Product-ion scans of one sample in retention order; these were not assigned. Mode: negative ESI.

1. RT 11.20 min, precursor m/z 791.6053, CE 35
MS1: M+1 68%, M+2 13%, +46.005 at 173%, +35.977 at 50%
106.0672 ... 6
159.9220 ... 5
164.2004 ... 5
171.1297 ... 8
307.0413 ... 7
308.8784 ... 6
327.2735 ... 7
411.1156 ... 7
444.5066 ... 6
469.9648 ... 6
559.2425 ... 7
609.1450 ... 7
617.1892 ... 7
627.5180 ... 27
655.5494 ... 100
699.5558 ... 16
745.5992 ... 53
753.7147 ... 7

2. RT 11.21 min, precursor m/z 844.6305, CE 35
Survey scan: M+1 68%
94.9810 ... 38
108.9036 ... 40
114.9641 ... 41
122.0806 ... 46
127.1237 ... 56
131.0847 ... 48
140.1133 ... 57
209.1521 ... 65
226.7794 ... 69
264.2154 ... 61
321.7269 ... 77
494.1752 ... 84
583.6874 ... 73
627.5165 ... 100
744.4135 ... 84
792.5400 ... 79

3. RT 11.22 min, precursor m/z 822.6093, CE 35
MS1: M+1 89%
98.8538 ... 45
106.0128 ... 77
106.0884 ... 52
107.0726 ... 59
111.1503 ... 70
119.0683 ... 58
119.1429 ... 61
153.1505 ... 86
256.2971 ... 100
344.4006 ... 84
458.1368 ... 87
491.5371 ... 86
697.6446 ... 97

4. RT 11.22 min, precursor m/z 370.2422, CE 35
100.1106 ... 32
106.0157 ... 32
112.9849 ... 100
114.0687 ... 38
194.7964 ... 31
276.9795 ... 47
277.2545 ... 37
342.1406 ... 35

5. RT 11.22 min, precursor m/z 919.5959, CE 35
100.9328 ... 2
115.9199 ... 2
158.9742 ... 2
609.5062 ... 5
741.6038 ... 100
741.6827 ... 3
759.6166 ... 2
873.6992 ... 31

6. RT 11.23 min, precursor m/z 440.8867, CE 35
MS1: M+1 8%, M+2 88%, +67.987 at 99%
81.0624 ... 5
106.1264 ... 7
146.9603 ... 30
163.1869 ... 5
168.9192 ... 7
174.9551 ... 100
304.9124 ... 88
409.1537 ... 5

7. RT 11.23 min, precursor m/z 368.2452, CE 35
84.9778 ... 27
91.0165 ... 29
207.1575 ... 28
217.2018 ... 29
224.0760 ... 54
261.0439 ... 26
296.0960 ... 42
324.0917 ... 100

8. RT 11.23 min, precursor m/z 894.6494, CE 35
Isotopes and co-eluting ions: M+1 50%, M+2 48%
104.0673 ... 52
114.9732 ... 57
133.1729 ... 61
144.9762 ... 78
157.1658 ... 83
158.8505 ... 75
187.1608 ... 81
204.9990 ... 85
493.2989 ... 100

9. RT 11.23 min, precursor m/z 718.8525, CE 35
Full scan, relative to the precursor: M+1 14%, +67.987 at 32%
100.0668 ... 16
100.0966 ... 15
105.9700 ... 18
174.9564 ... 100
202.8783 ... 16
242.9440 ... 62
310.8706 ... 21
335.7975 ... 17
366.1259 ... 20
378.9193 ... 50
586.3971 ... 19
672.3604 ... 33

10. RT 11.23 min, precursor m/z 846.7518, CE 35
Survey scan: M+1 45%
99.9258 ... 59
106.0855 ... 96
111.9421 ... 63
142.9579 ... 88
149.9328 ... 85
155.9977 ... 80
456.0482 ... 100

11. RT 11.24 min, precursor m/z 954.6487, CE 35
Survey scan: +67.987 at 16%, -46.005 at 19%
104.9315 ... 3
105.9734 ... 4
139.0141 ... 3
194.8104 ... 4
196.1011 ... 4
263.3297 ... 4
326.7308 ... 4
332.7252 ... 4
396.0677 ... 5
410.0439 ... 4
415.4202 ... 4
586.7266 ... 4
777.5437 ... 43
802.5693 ... 6
819.5811 ... 20
891.6242 ... 5
909.6461 ... 100
925.7845 ... 4

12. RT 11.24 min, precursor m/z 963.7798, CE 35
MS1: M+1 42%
111.8428 ... 45
203.9941 ... 61
240.9536 ... 79
412.9389 ... 64
551.3409 ... 74
630.9147 ... 70
796.5570 ... 100

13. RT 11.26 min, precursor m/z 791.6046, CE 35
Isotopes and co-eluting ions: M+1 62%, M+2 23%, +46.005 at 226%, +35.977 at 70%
89.9718 ... 3
103.9325 ... 5
127.1558 ... 5
150.0367 ... 6
265.0118 ... 7
423.7435 ... 7
627.5178 ... 32
655.5492 ... 100
745.5997 ... 66

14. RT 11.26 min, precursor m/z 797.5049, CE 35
91.8714 ... 9
96.0672 ... 10
103.8510 ... 9
103.9931 ... 11
118.1106 ... 11
199.0204 ... 15
245.8385 ... 17
261.0181 ... 16
296.8016 ... 17
320.2184 ... 19
505.3175 ... 19
619.4041 ... 100
751.4993 ... 83

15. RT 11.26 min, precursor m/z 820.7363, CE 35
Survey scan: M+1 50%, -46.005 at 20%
98.9494 ... 50
99.8574 ... 45
112.0220 ... 66
114.0600 ... 55
131.8705 ... 66
135.1547 ... 73
172.2094 ... 78
272.2419 ... 98
283.2497 ... 86
624.9440 ... 100

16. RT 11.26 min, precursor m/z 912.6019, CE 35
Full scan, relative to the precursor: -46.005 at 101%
106.0445 ... 4
137.9630 ... 4
238.7875 ... 4
312.2753 ... 4
438.7137 ... 5
462.1110 ... 5
704.4833 ... 5
751.6848 ... 5
776.5485 ... 25
783.2233 ... 6
866.5965 ... 100

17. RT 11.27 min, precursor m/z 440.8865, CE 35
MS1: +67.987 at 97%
106.1204 ... 7
131.9496 ... 6
146.9604 ... 31
174.9550 ... 100
229.8842 ... 6
248.9217 ... 7
300.9213 ... 6
304.9124 ... 88
368.7890 ... 6
397.8463 ... 6

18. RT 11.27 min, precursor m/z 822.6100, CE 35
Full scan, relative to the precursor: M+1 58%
140.0071 ... 72
140.8307 ... 67
140.8375 ... 60
152.0983 ... 68
186.1002 ... 80
189.1015 ... 75
195.0099 ... 71
211.0953 ... 85
275.0291 ... 90
362.3669 ... 86
372.3184 ... 85
374.7585 ... 89
385.3396 ... 86
656.9533 ... 94
786.9002 ... 100

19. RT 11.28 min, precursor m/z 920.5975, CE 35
100.9328 ... 3
265.9080 ... 3
450.9875 ... 2
583.2780 ... 2
610.5078 ... 3
628.5201 ... 3
712.9856 ... 3
735.5824 ... 3
741.6036 ... 22
742.6061 ... 100
874.7020 ... 59
915.5126 ... 2

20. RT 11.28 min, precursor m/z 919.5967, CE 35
100.9329 ... 3
115.9201 ... 2
158.9743 ... 3
609.5067 ... 3
627.5159 ... 3
741.6044 ... 100
741.6799 ... 2
873.7003 ... 36

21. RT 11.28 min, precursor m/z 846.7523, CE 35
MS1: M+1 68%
98.0197 ... 7
106.1016 ... 15
107.0023 ... 9
122.1540 ... 10
135.1683 ... 10
137.8509 ... 11
139.8535 ... 10
268.8153 ... 12
281.2467 ... 100
305.9039 ... 15
697.3361 ... 16
750.7104 ... 17

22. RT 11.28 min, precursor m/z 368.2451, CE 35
72.0817 ... 26
106.0213 ... 45
144.1797 ... 27
178.0018 ... 27
199.0443 ... 45
224.0761 ... 46
296.0971 ... 41
324.0918 ... 100
344.8989 ... 25

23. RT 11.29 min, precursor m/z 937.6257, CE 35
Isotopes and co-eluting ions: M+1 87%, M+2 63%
97.9467 ... 5
97.9833 ... 6
99.8919 ... 5
101.9972 ... 6
107.9200 ... 7
108.0676 ... 7
122.9343 ... 7
207.8386 ... 9
235.1664 ... 9
282.0517 ... 10
282.3067 ... 10
326.3542 ... 9
417.1559 ... 9
702.8831 ... 9
892.6218 ... 100

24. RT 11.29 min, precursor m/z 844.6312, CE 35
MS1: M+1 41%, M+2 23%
98.1021 ... 27
141.0170 ... 31
627.5176 ... 100

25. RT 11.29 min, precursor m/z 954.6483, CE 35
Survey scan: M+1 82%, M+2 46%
101.0747 ... 2
104.0497 ... 2
106.1320 ... 3
166.0530 ... 3
311.7286 ... 3
677.1338 ... 4
690.4979 ... 5
759.5300 ... 4
776.5511 ... 4
777.5421 ... 23
819.5806 ... 17
909.6456 ... 100
935.5404 ... 5

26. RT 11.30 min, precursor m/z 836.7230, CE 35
610.5139 ... 2
628.5201 ... 2
658.5521 ... 2
684.5284 ... 2
699.5577 ... 16
700.5601 ... 100
700.6315 ... 2
774.5784 ... 4
790.6097 ... 50

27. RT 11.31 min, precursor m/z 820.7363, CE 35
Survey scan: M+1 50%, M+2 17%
94.9713 ... 16
96.9539 ... 15
100.9996 ... 14
106.1118 ... 18
142.1356 ... 22
143.9547 ... 20
181.0404 ... 26
251.9622 ... 26
255.2316 ... 100
292.3107 ... 30
299.9480 ... 33
600.8980 ... 33

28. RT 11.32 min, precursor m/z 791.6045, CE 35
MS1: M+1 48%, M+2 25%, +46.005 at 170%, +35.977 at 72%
108.8866 ... 3
124.0441 ... 4
127.0712 ... 5
168.0583 ... 5
172.1210 ... 5
173.0067 ... 5
178.0020 ... 6
182.8681 ... 5
244.1712 ... 6
364.7330 ... 6
433.8195 ... 6
442.7853 ... 6
558.3817 ... 6
627.5182 ... 31
655.5494 ... 100
699.5590 ... 9
723.4965 ... 7
745.5998 ... 52

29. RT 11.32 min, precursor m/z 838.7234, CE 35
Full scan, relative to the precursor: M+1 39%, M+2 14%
101.8948 ... 6
164.9266 ... 14
198.0271 ... 11
220.2642 ... 14
304.8116 ... 13
340.0706 ... 13
352.0377 ... 14
400.4698 ... 12
417.2294 ... 13
700.5631 ... 26
701.5568 ... 37
702.5602 ... 100
792.6075 ... 75

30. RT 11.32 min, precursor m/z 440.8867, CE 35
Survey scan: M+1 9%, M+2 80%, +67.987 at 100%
115.1326 ... 6
146.9604 ... 36
174.9551 ... 100
304.9124 ... 77

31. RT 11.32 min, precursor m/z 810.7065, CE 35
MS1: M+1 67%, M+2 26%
87.0632 ... 23
98.8973 ... 25
107.9733 ... 34
112.1058 ... 28
123.8478 ... 32
174.9584 ... 36
181.0979 ... 40
183.8106 ... 38
189.1250 ... 48
204.9248 ... 42
262.3297 ... 43
441.1422 ... 53
460.2141 ... 52
630.5216 ... 70
639.6865 ... 72
764.6219 ... 100

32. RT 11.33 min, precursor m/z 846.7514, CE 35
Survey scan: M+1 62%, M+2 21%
89.0320 ... 6
93.0164 ... 5
101.9671 ... 6
106.1181 ... 7
140.9818 ... 8
174.9548 ... 9
198.9303 ... 9
219.8533 ... 9
223.0524 ... 8
281.2469 ... 100
374.3950 ... 10
438.8641 ... 11
438.9009 ... 12
466.8681 ... 10
597.8934 ... 11
778.3029 ... 12

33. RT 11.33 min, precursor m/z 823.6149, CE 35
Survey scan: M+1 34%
112.9837 ... 10
581.4672 ... 17
761.5004 ... 25
777.5351 ... 100

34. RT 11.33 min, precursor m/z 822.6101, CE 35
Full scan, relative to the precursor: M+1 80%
95.1279 ... 47
106.0667 ... 50
111.0841 ... 66
129.1232 ... 54
146.0023 ... 86
162.0475 ... 73
349.9888 ... 100

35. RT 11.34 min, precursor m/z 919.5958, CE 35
100.9327 ... 2
609.5061 ... 5
741.6041 ... 100
873.7007 ... 38

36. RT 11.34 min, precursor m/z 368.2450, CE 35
75.9070 ... 36
199.0448 ... 49
224.0764 ... 82
296.0958 ... 75
324.0923 ... 100
356.0932 ... 40

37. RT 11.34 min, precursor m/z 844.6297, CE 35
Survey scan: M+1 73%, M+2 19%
99.8586 ... 35
113.9920 ... 32
115.9200 ... 47
139.9116 ... 42
205.0017 ... 52
230.9552 ... 58
250.0282 ... 47
489.0440 ... 60
627.5142 ... 100
639.6668 ... 68
775.0417 ... 63

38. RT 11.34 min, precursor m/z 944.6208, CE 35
107.0392 ... 53
121.0843 ... 73
129.0058 ... 62
170.0784 ... 80
196.9615 ... 70
219.9843 ... 78
280.8164 ... 85
325.3910 ... 76
396.4409 ... 100

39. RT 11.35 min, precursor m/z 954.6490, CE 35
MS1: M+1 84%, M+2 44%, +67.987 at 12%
101.0709 ... 2
104.0860 ... 2
106.1119 ... 4
132.0386 ... 3
225.8056 ... 3
265.7018 ... 3
282.9067 ... 4
315.3763 ... 3
498.0994 ... 3
604.5281 ... 4
662.7971 ... 3
725.1430 ... 4
761.5109 ... 5
777.5419 ... 37
819.5812 ... 16
891.6260 ... 6
909.6464 ... 100

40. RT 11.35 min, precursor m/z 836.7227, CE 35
610.5127 ... 2
628.5210 ... 3
699.5573 ... 19
700.5601 ... 100
700.6297 ... 3
718.5699 ... 4
774.5800 ... 3
790.6099 ... 65

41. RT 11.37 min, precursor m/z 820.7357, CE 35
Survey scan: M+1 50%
106.0542 ... 55
129.8647 ... 72
162.8795 ... 87
166.8630 ... 88
181.0588 ... 77
218.8326 ... 85
264.9280 ... 100
301.2969 ... 83
334.3782 ... 89

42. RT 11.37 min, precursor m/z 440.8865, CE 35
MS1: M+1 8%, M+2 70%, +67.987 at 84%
67.3669 ... 4
78.2286 ... 4
81.2072 ... 5
93.5547 ... 5
146.9603 ... 23
164.5871 ... 6
173.4009 ... 18
173.4101 ... 23
174.9552 ... 100
243.6436 ... 5
304.9124 ... 67

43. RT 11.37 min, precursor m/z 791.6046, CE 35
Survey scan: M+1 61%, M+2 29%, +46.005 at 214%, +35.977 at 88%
90.8719 ... 6
161.8206 ... 7
164.0146 ... 7
198.7635 ... 7
218.9718 ... 9
262.2320 ... 7
266.0912 ... 8
333.9424 ... 9
368.9200 ... 9
459.1540 ... 9
576.4633 ... 9
627.5190 ... 27
639.4519 ... 10
655.5493 ... 100
669.3400 ... 9
732.2710 ... 10
745.4026 ... 12
745.6004 ... 50

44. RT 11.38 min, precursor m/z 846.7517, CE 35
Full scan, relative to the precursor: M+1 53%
90.0694 ... 16
95.1259 ... 16
106.0668 ... 17
149.1322 ... 23
185.8143 ... 29
186.0481 ... 23
223.9468 ... 25
281.2467 ... 100
305.2982 ... 28
726.6273 ... 29

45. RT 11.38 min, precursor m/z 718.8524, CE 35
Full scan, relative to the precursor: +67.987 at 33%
160.9527 ... 27
168.1350 ... 26
174.9564 ... 100
211.0123 ... 23
235.2440 ... 36
242.9437 ... 67
274.0738 ... 27
275.7975 ... 31
352.9579 ... 27
378.9187 ... 62
421.3640 ... 26
429.7828 ... 25
438.8702 ... 25
467.2997 ... 28
550.6622 ... 27
672.3630 ... 28

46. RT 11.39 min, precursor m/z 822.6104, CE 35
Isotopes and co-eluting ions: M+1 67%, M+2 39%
93.1237 ... 52
98.9913 ... 48
106.1436 ... 62
133.1713 ... 69
332.9846 ... 93
620.7827 ... 100
620.8442 ... 88

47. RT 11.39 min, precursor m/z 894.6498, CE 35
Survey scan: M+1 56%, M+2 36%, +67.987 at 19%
92.9423 ... 49
97.1250 ... 42
99.0569 ... 40
109.1241 ... 60
113.9450 ... 51
118.0735 ... 61
271.0130 ... 96
364.9882 ... 90
380.2516 ... 100
717.1316 ... 90

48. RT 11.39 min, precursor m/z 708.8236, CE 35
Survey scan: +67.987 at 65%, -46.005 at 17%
147.9655 ... 31
164.9275 ... 100
174.9555 ... 59
245.9924 ... 35
368.8886 ... 43
449.5031 ... 36
473.4695 ... 34

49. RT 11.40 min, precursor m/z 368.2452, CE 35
63.0794 ... 22
162.1176 ... 22
199.0451 ... 32
216.8859 ... 21
224.0757 ... 43
230.2067 ... 21
251.9974 ... 21
264.0337 ... 20
266.0135 ... 25
285.1121 ... 22
285.3502 ... 20
296.0967 ... 50
314.9502 ... 22
324.0917 ... 100

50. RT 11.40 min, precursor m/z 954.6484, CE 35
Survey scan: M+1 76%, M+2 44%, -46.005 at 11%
145.0742 ... 3
196.2438 ... 3
210.7525 ... 3
253.1482 ... 4
350.0343 ... 4
360.9148 ... 4
425.7691 ... 4
545.4263 ... 4
759.5201 ... 5
768.9766 ... 4
777.5429 ... 32
802.5739 ... 5
819.5822 ... 12
835.4333 ... 4
909.5669 ... 2
909.6462 ... 100

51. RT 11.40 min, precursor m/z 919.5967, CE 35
609.5066 ... 6
627.5140 ... 2
741.5256 ... 2
741.6038 ... 100
873.6994 ... 38

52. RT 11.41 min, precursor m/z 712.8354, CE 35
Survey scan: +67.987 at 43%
92.9982 ... 17
106.0476 ... 24
174.9563 ... 69
178.0276 ... 17
237.3007 ... 17
275.1115 ... 16
304.9142 ... 100
313.6592 ... 20
374.7729 ... 19
396.8749 ... 16
440.8914 ... 21
690.8287 ... 19

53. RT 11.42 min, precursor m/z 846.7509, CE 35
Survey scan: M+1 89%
91.0680 ... 38
91.9352 ... 36
103.8486 ... 46
113.0466 ... 44
114.1269 ... 45
167.9370 ... 58
205.1555 ... 84
223.2400 ... 75
253.7585 ... 70
256.0758 ... 71
373.7974 ... 77
377.6830 ... 100
417.1353 ... 84
473.0552 ... 86

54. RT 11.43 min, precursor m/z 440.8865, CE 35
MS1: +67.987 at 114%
68.8785 ... 5
72.0620 ... 5
116.0412 ... 5
146.9603 ... 38
164.1104 ... 5
167.1521 ... 6
174.9551 ... 100
189.8759 ... 6
211.2150 ... 5
304.9124 ... 79

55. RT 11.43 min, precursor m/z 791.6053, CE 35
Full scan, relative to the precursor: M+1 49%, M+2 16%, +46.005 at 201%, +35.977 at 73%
106.1047 ... 6
127.9317 ... 6
128.9119 ... 7
195.8517 ... 7
209.8580 ... 7
331.8581 ... 9
442.7304 ... 9
558.9585 ... 11
627.5190 ... 33
655.5494 ... 100
699.5588 ... 10
745.3998 ... 15
745.5995 ... 83

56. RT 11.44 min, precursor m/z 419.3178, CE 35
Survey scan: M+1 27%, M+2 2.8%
89.0235 ... 81
118.8851 ... 43
145.8873 ... 50
151.9706 ... 47
151.9897 ... 44
212.2669 ... 45
318.3476 ... 45
357.2817 ... 100
408.1433 ... 42

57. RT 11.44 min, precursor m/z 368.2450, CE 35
95.9372 ... 35
199.0447 ... 49
224.0759 ... 61
291.8489 ... 34
296.0971 ... 100
297.7882 ... 38
312.1853 ... 47
324.0916 ... 100
354.3861 ... 34

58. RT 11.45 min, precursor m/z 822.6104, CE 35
92.9542 ... 59
93.1287 ... 56
98.9103 ... 46
106.9121 ... 58
134.0890 ... 79
153.1564 ... 76
158.8309 ... 76
163.0712 ... 83
185.1281 ... 100
211.8278 ... 86
238.9969 ... 100
333.9817 ... 87

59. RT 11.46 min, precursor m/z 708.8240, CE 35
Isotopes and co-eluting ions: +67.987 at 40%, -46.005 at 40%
159.8950 ... 53
164.9277 ... 100
174.9558 ... 96
244.7375 ... 52
254.8623 ... 54
340.2822 ... 53
368.8902 ... 78
371.1461 ... 54
391.2997 ... 50
580.5175 ... 63

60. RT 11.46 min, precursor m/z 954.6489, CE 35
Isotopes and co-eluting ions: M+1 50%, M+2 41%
106.1050 ... 8
142.1019 ... 11
144.0251 ... 8
409.8413 ... 14
448.1424 ... 13
451.4188 ... 13
525.2264 ... 13
540.1937 ... 13
584.6111 ... 12
778.5422 ... 26
820.5849 ... 24
892.6274 ... 16
910.6465 ... 100

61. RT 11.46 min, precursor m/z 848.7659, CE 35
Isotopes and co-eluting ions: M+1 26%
106.0811 ... 28
116.0270 ... 25
116.1199 ... 29
150.9130 ... 26
151.0093 ... 27
199.2313 ... 32
281.2469 ... 58
304.9120 ... 43
315.1221 ... 36
355.1426 ... 36
500.1024 ... 36
545.4612 ... 36
670.5661 ... 100
802.6614 ... 93

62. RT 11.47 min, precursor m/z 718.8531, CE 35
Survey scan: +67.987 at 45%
86.9595 ... 23
129.1247 ... 23
158.1540 ... 22
169.1445 ... 22
174.0352 ... 26
174.9561 ... 100
203.1240 ... 23
242.9428 ... 50
277.0552 ... 25
295.2542 ... 21
310.9303 ... 39
378.9181 ... 39
446.4980 ... 24
466.5114 ... 21
628.5210 ... 24
672.3675 ... 46

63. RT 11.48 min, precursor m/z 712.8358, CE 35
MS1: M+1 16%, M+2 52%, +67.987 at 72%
145.1088 ... 29
174.9561 ... 81
184.1873 ... 25
207.8215 ... 28
304.9146 ... 100
372.9024 ... 39
417.4368 ... 29
463.0644 ... 28
506.0156 ... 26

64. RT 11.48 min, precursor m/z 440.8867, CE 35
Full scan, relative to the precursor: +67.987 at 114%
67.0748 ... 4
78.0222 ... 5
123.8612 ... 5
146.9603 ... 34
151.8351 ... 5
154.1970 ... 4
170.0024 ... 5
174.9551 ... 100
185.0306 ... 5
304.9123 ... 84
377.1471 ... 5

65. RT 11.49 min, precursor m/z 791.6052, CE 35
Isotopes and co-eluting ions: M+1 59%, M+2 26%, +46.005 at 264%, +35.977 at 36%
86.0086 ... 7
90.0810 ... 7
91.1227 ... 7
107.0880 ... 9
127.0925 ... 11
176.1729 ... 14
228.2491 ... 12
257.0196 ... 12
264.2502 ... 12
300.3081 ... 13
332.4124 ... 15
360.0251 ... 14
542.6599 ... 14
627.5176 ... 34
655.5495 ... 98
745.5988 ... 100

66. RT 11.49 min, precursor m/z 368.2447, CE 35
71.9639 ... 37
77.8972 ... 35
78.0698 ... 29
112.0452 ... 35
123.8508 ... 39
166.9391 ... 33
224.0754 ... 100
254.1544 ... 32
268.0665 ... 35
281.9975 ... 36
296.0974 ... 62
324.0918 ... 82

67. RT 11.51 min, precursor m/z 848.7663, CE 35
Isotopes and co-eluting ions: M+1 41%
96.0994 ... 12
118.1343 ... 16
152.0518 ... 18
174.8293 ... 28
183.8135 ... 17
244.0174 ... 24
281.2469 ... 100
304.9127 ... 32
314.8990 ... 22
318.9740 ... 29
377.1086 ... 24
493.2720 ... 26
512.9312 ... 27
670.5680 ... 59
802.6639 ... 57

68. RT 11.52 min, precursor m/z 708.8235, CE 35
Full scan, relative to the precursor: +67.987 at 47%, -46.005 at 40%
106.0367 ... 40
164.9274 ... 55
174.9559 ... 100
209.8718 ... 34
217.0390 ... 41
236.2050 ... 40
271.8095 ... 36
620.4764 ... 42
685.0479 ... 45

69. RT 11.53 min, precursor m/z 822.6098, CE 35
98.1320 ... 12
106.0239 ... 12
106.8848 ... 11
123.8752 ... 14
182.8813 ... 16
255.2314 ... 100
363.1777 ... 19
631.5616 ... 19

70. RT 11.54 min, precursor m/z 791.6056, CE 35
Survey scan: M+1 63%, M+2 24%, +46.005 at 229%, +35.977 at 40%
92.9317 ... 5
94.8714 ... 5
94.9104 ... 4
106.1279 ... 7
106.1319 ... 6
141.0523 ... 6
231.0761 ... 10
627.5181 ... 28
655.5487 ... 100
745.5998 ... 74

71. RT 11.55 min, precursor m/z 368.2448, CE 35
73.8930 ... 39
144.0977 ... 39
155.9339 ... 48
196.8341 ... 41
199.0445 ... 48
214.1827 ... 41
224.0759 ... 69
244.1855 ... 38
247.8150 ... 35
296.0963 ... 52
324.0918 ... 100
360.0602 ... 42

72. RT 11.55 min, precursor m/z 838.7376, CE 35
106.0550 ... 8
120.9499 ... 7
179.0891 ... 10
330.9415 ... 10
375.0216 ... 11
394.6848 ... 11
427.1441 ... 11
700.5615 ... 14
701.5596 ... 32
702.5591 ... 100
792.6093 ... 50

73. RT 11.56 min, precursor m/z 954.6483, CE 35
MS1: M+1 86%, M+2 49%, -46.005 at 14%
102.1141 ... 6
126.8501 ... 8
173.8219 ... 8
174.1425 ... 8
191.2245 ... 9
198.7880 ... 9
229.8109 ... 9
235.0465 ... 9
235.8997 ... 9
244.9446 ... 10
257.0706 ... 10
463.8821 ... 10
592.2369 ... 11
763.1639 ... 13
764.0641 ... 11
778.5420 ... 42
820.5858 ... 20
910.6448 ... 100

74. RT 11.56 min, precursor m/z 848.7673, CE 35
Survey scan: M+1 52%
106.1224 ... 4
145.8999 ... 5
197.1531 ... 4
240.8972 ... 5
281.2470 ... 100
296.3132 ... 6
304.9113 ... 6
373.0522 ... 5
395.9285 ... 7
397.1146 ... 7
670.5690 ... 9
792.9837 ... 6
802.6664 ... 13

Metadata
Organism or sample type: Homo sapiens
Mass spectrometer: Obitrap ID-X Tribrid
Sample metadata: decomposition stage: Fresh; method: HILIC, negative ESI, metabolomics; material: tibial bone; clinical group: deceased body donor; time: 2-10 days (fresh, pre-placement)
Dataset: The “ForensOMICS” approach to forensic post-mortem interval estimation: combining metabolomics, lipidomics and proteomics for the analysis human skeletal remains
